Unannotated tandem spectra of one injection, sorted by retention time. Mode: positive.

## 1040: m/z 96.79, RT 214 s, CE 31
79.14(100%)
69.15(88%)
55.17(29%)
68.07(9%)

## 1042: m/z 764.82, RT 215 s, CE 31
608.37(100%)
708.76(79%)
684.96(58%)
644.82(28%)
717.87(27%)
609.41(25%)
452.51(17%)
736.99(17%)
677.96(15%)
727.87(15%)
701.58(14%)
750.10(13%)
304.68(12%)
707.35(12%)
645.86(11%)
718.57(10%)
678.61(10%)
750.85(9%)
354.40(8%)
635.86(7%)
688.04(7%)
596.01(7%)
595.31(6%)
586.42(6%)
702.71(6%)
737.96(5%)
651.85(5%)
687.37(5%)
513.21(4%)
719.74(4%)
709.91(4%)
511.48(4%)
610.46(4%)
681.47(4%)
631.18(4%)
692.71(4%)

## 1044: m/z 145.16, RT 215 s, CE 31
85.10(100%)
127.04(47%)
86.07(6%)
103.18(5%)
99.06(3%)

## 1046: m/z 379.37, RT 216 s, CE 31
370.71(100%)
362.24(67%)
273.52(2%)

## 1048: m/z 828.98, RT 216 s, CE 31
803.26(100%)
781.46(44%)
753.17(36%)
707.85(20%)
812.23(13%)
812.89(10%)
798.64(6%)
712.76(6%)
712.15(6%)
779.47(5%)
810.98(5%)
647.49(4%)
687.69(3%)
708.78(3%)
782.46(3%)
695.31(3%)
465.98(2%)
705.40(2%)
800.43(2%)
713.48(2%)
796.33(2%)
816.08(2%)
735.25(2%)
703.35(2%)
748.44(2%)
704.41(2%)
776.94(1%)
683.30(1%)
742.30(1%)
754.12(1%)
714.80(1%)
696.35(1%)
670.25(1%)
806.85(1%)
804.42(1%)
566.47(1%)

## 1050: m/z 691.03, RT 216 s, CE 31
631.81(100%)
563.32(48%)
557.32(24%)
647.37(24%)
673.03(24%)
632.51(20%)
609.60(18%)
466.03(18%)
569.05(17%)
587.59(14%)
676.62(13%)
642.65(12%)
670.15(12%)
622.84(11%)
648.26(11%)
675.87(10%)
677.90(9%)
674.86(8%)
630.66(8%)
586.61(8%)
509.35(7%)
668.38(7%)
638.51(7%)
551.50(7%)
671.06(6%)
672.10(6%)
539.50(6%)
333.18(5%)
424.33(5%)
423.27(5%)
635.28(5%)
653.80(5%)
547.69(4%)
578.13(4%)
678.82(4%)
218.23(4%)

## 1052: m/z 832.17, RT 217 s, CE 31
764.77(100%)
773.20(95%)
802.26(87%)
806.36(81%)
830.52(77%)
764.02(67%)
815.90(64%)
759.18(55%)
812.87(55%)
768.25(52%)
804.62(44%)
730.91(43%)
713.56(41%)
810.62(40%)
790.95(34%)
803.47(32%)
685.30(31%)
801.22(28%)
684.39(28%)
813.87(28%)
809.40(28%)
822.28(27%)
799.00(27%)
729.25(27%)
732.47(26%)
787.29(25%)
774.07(24%)
816.77(24%)
788.38(24%)
807.68(24%)
796.29(23%)
742.11(23%)
750.82(22%)
811.77(22%)
800.11(22%)
661.62(22%)

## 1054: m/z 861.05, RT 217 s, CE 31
843.74(100%)
821.99(47%)
793.47(35%)
748.47(29%)
843.13(20%)
839.05(18%)
789.18(17%)
846.33(17%)
847.06(14%)
840.82(14%)
839.73(13%)
844.67(12%)
830.21(11%)
781.40(10%)
743.82(9%)
753.03(9%)
817.34(8%)
803.30(8%)
834.88(8%)
841.90(7%)
812.29(7%)
647.58(6%)
794.31(5%)
848.45(4%)
825.34(4%)
827.30(4%)
815.43(4%)
784.96(3%)
752.30(3%)
833.07(3%)
836.86(3%)
648.80(3%)
728.55(3%)
800.40(3%)
739.14(3%)
790.17(3%)

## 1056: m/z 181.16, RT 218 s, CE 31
134.13(100%)
133.16(62%)
135.13(24%)
148.97(14%)
163.06(4%)
161.98(4%)
132.10(3%)
136.18(2%)
160.93(2%)
164.17(1%)
138.10(1%)

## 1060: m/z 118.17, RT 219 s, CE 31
72.06(100%)
100.09(3%)
101.10(1%)

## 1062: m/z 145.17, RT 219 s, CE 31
85.11(100%)
127.01(44%)
86.08(6%)
103.15(5%)
99.06(3%)

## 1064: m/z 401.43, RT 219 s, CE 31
392.70(100%)
384.29(68%)
251.68(3%)
295.47(2%)
273.54(1%)
339.61(1%)

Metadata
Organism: Rattus norvegicus
MS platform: Thermo Q Exactive Orbitrap
Material: brain tissue
Method: positive mode, reversed phase C18-PFP
Sample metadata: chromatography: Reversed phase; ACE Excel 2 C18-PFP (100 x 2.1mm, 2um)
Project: Cocaine administration and withdrawal
